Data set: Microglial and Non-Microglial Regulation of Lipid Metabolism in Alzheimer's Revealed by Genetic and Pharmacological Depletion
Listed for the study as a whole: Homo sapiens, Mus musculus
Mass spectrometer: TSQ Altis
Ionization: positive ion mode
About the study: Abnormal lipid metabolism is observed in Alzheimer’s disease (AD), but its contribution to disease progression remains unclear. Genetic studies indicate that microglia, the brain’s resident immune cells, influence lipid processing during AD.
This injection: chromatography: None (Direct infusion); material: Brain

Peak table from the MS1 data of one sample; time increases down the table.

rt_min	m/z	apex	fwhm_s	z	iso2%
5.11	963.2	1.7e5	3	-	-
5.12	678.1	2.5e5	3	-	-
5.12	872.3	2.5e5	10	-	-
5.12	685.8	2.5e5	8	-	-
5.12	871.0	2.3e5	7	-	-
5.12	991.2	2.1e5	11	-	-
5.12	922.1	1.8e5	6	-	-
5.14	992.8	2.2e5	12	-	-
5.14	614.1	1.7e5	7	-	-
5.14	718.8	1.4e5	7	-	-
5.14	999.6	1.4e5	6	-	-
5.15	977.5	3.3e5	260	-	-
5.15	927.4	3.0e5	24	-	-
5.15	973.9	2.0e5	9	-	-
5.15	869.0	1.9e5	6	-	-
5.16	730.3	3.3e5	21	-	-
5.16	609.6	2.4e5	6	-	-
5.16	630.0	2.3e5	13	-	-
5.16	688.1	1.9e5	6	-	-
5.18	747.9	3.4e5	17	-	-
5.18	731.3	3.3e5	13	-	-
5.18	920.9	2.6e5	17	-	-
5.18	971.3	2.3e5	7	-	-
5.19	823.8	3.7e5	17	-	-
5.19	986.6	2.7e5	14	1	-
5.19	655.7	2.1e5	6	-	-
5.19	865.0	1.8e5	6	-	-
5.20	911.5	3.2e5	30	-	-
5.20	856.4	3.1e5	16	-	-
5.20	629.0	2.7e5	281	-	-
5.20	995.0	2.1e5	12	1	-
5.20	726.0	2.0e5	6	-	-
5.22	685.6	3.3e5	23	-	-
5.22	623.3	3.1e5	18	-	-
5.22	706.9	2.6e5	256	-	-
5.22	672.0	2.6e5	10	-	-
5.22	855.1	2.4e5	6	-	-
5.22	644.0	2.4e5	4	-	-
5.22	645.7	2.3e5	9	-	-
5.23	619.4	3.2e5	15	-	-
5.23	674.0	2.9e5	10	-	-
5.23	612.2	2.6e5	18	-	-
5.24	658.5	3.4e5	18	-	-
5.24	659.7	3.3e5	9	-	-
5.24	620.9	2.9e5	13	-	-
5.24	926.8	2.4e5	6	-	-
5.24	604.8	2.4e5	9	-	-
5.26	971.7	2.8e5	15	-	-
5.26	935.0	2.8e5	6	-	-
5.26	602.8	2.6e5	11	-	-
5.26	957.3	2.6e5	6	-	-
5.26	875.2	2.5e5	12	-	-
5.26	718.0	2.2e5	15	-	-
5.26	904.2	2.0e5	10	-	-
5.27	626.8	2.9e5	14	-	-
5.27	687.1	1.9e5	6	-	-
5.28	746.9	3.0e5	6	-	-
5.28	731.6	3.0e5	28	-	-
5.28	648.5	2.7e5	19	-	-
5.28	664.7	2.3e5	10	-	-
5.30	887.9	3.7e5	11	-	-
5.30	640.2	3.2e5	6	-	-
5.30	896.2	2.9e5	2	-	-
5.30	728.3	2.8e5	14	-	-
5.30	628.2	2.6e5	27	-	-
5.30	933.8	2.5e5	8	-	-
5.30	837.8	2.2e5	6	-	-
5.30	997.2	2.2e5	10	-	-
5.30	663.9	1.6e5	4	-	-
5.30	983.1	1.2e5	6	-	-
5.31	743.7	3.7e5	9	-	-
5.31	688.6	3.3e5	14	-	-
5.31	942.4	2.9e5	18	-	-
5.31	602.1	2.8e5	8	-	-
5.31	959.5	2.6e5	31	-	-
5.31	978.4	2.2e5	10	-	-
5.32	639.2	3.4e5	15	-	-
5.32	953.6	2.6e5	16	-	-
5.32	965.1	2.4e5	3	-	-
5.32	907.1	2.3e5	6	-	-
5.32	963.1	2.3e5	4	-	-
5.34	679.8	3.2e5	7	-	-
5.34	938.9	2.8e5	16	-	-
5.34	647.1	2.6e5	16	-	-
5.34	958.4	2.6e5	30	-	-
5.34	713.6	2.4e5	14	-	-
5.34	698.0	2.1e5	7	-	-
5.34	900.9	2.0e5	10	-	-
5.35	968.8	3.8e5	17	-	-
5.35	943.0	2.7e5	6	-	-
5.35	703.1	2.5e5	26	-	-
5.35	646.7	2.4e5	20	-	-
5.35	620.5	2.3e5	4	-	-
5.35	632.9	2.2e5	6	-	-
5.36	702.1	2.3e5	8	-	-
5.36	988.3	2.2e5	23	-	-
5.36	664.4	2.2e5	12	-	-
5.36	715.1	2.0e5	18	-	-
5.38	651.8	3.3e5	6	-	-
5.38	656.8	2.6e5	10	-	-
5.38	631.9	2.5e5	8	-	-
5.38	967.4	2.4e5	8	-	-
5.38	926.1	2.3e5	18	-	-
5.38	894.1	2.1e5	6	-	-
5.38	925.1	2.1e5	11	-	-
5.39	684.5	3.4e5	281	-	-
5.39	908.3	3.0e5	14	-	-
5.39	937.3	2.6e5	16	-	-
5.39	898.9	2.2e5	6	-	-
5.39	956.9	2.0e5	13	-	-
5.39	827.0	1.9e5	8	-	-
5.39	751.9	1.8e5	18	-	-
5.40	867.4	3.0e5	7	-	-
5.40	872.8	2.7e5	9	-	-
5.40	716.0	2.3e5	8	-	-
5.42	921.2	2.9e5	19	1	-
5.42	601.8	2.8e5	12	-	-
5.42	972.6	2.6e5	24	-	-
5.42	707.2	2.6e5	17	-	-
5.42	917.5	2.5e5	31	-	-
5.42	630.3	2.5e5	21	-	-
5.42	707.9	2.2e5	5	-	-
5.42	704.1	2.2e5	8	-	-
5.42	977.9	2.1e5	17	-	-
5.42	980.1	1.9e5	22	-	-
5.42	969.2	1.8e5	6	-	-
5.43	639.5	3.5e5	14	-	-
5.43	660.2	2.0e5	13	-	-
5.43	713.9	1.8e5	16	-	-
5.43	964.2	1.7e5	6	-	-
5.44	641.5	3.5e5	290	-	-
5.44	721.7	2.9e5	7	-	-
5.44	964.5	2.7e5	59	-	-
5.44	655.0	1.5e5	6	-	-
5.46	744.3	3.3e5	10	-	-
5.46	671.4	2.7e5	18	-	-
5.46	984.8	2.4e5	23	-	-
5.46	665.9	2.3e5	10	-	-
5.46	883.0	2.2e5	7	-	-
5.47	634.9	3.3e5	6	-	-
5.47	603.6	3.1e5	22	-	-
5.47	939.9	2.8e5	9	-	-
5.47	968.6	2.1e5	6	-	-
5.48	845.2	2.9e5	9	-	-
5.48	659.0	2.6e5	5	-	-
5.48	727.1	2.5e5	10	-	-
5.48	673.9	2.4e5	6	-	-
5.48	876.9	2.4e5	6	-	-
5.48	962.1	2.3e5	11	-	-
5.48	666.7	2.2e5	6	-	-
5.48	899.9	2.1e5	6	-	-
5.50	750.6	3.8e5	10	-	-
5.50	655.3	2.9e5	82	-	-
5.50	955.8	2.8e5	6	-	-
5.50	685.0	2.8e5	14	-	-
5.50	732.0	2.7e5	15	-	-
5.50	966.8	2.4e5	10	-	-
5.50	906.2	2.4e5	6	-	-
5.50	641.1	2.3e5	6	-	-
5.51	689.9	3.8e5	19	-	-
5.51	927.7	3.4e5	31	-	-
5.51	700.1	3.3e5	9	-	-
5.51	686.9	3.0e5	22	-	-
5.51	978.6	2.8e5	10	-	-
5.51	717.6	2.7e5	26	-	-
5.51	650.5	2.6e5	8	-	-
5.51	648.3	2.4e5	6	-	-
5.51	622.0	2.2e5	25	-	-
5.51	973.1	1.9e5	6	-	-
5.52	601.0	3.8e5	19	-	-
5.52	777.3	3.7e5	16	-	-
5.52	866.8	3.5e5	9	-	-
5.52	619.1	2.8e5	42	-	-
5.52	965.3	2.3e5	11	-	-
5.54	893.8	2.4e5	11	-	-
5.54	976.2	2.3e5	12	-	-
5.54	999.0	2.2e5	6	-	-
5.55	664.9	3.2e5	23	-	-
5.55	747.6	3.1e5	9	-	-
5.55	887.5	3.0e5	29	-	-
5.55	709.1	2.6e5	15	-	-
5.55	716.4	2.3e5	11	-	-
5.55	873.2	2.3e5	9	-	-
5.56	773.7	3.8e5	4	-	-
5.56	891.7	3.4e5	7	-	-
5.56	667.1	2.6e5	7	-	-
5.56	623.5	2.4e5	23	-	-
5.56	954.0	1.9e5	9	-	-
5.56	936.0	1.8e5	8	-	-
5.58	996.5	2.9e5	64	-	-
5.58	898.9	2.7e5	10	-	-
5.58	907.6	2.7e5	59	-	-
5.58	916.8	2.6e5	18	-	-
5.58	988.0	2.4e5	8	-	-
5.58	630.2	2.4e5	17	-	-
5.58	716.8	2.3e5	33	-	-
5.58	863.8	2.1e5	4	-	-
5.59	729.6	3.0e5	35	-	-
5.59	957.3	2.5e5	6	-	-
5.59	627.6	2.3e5	9	-	-
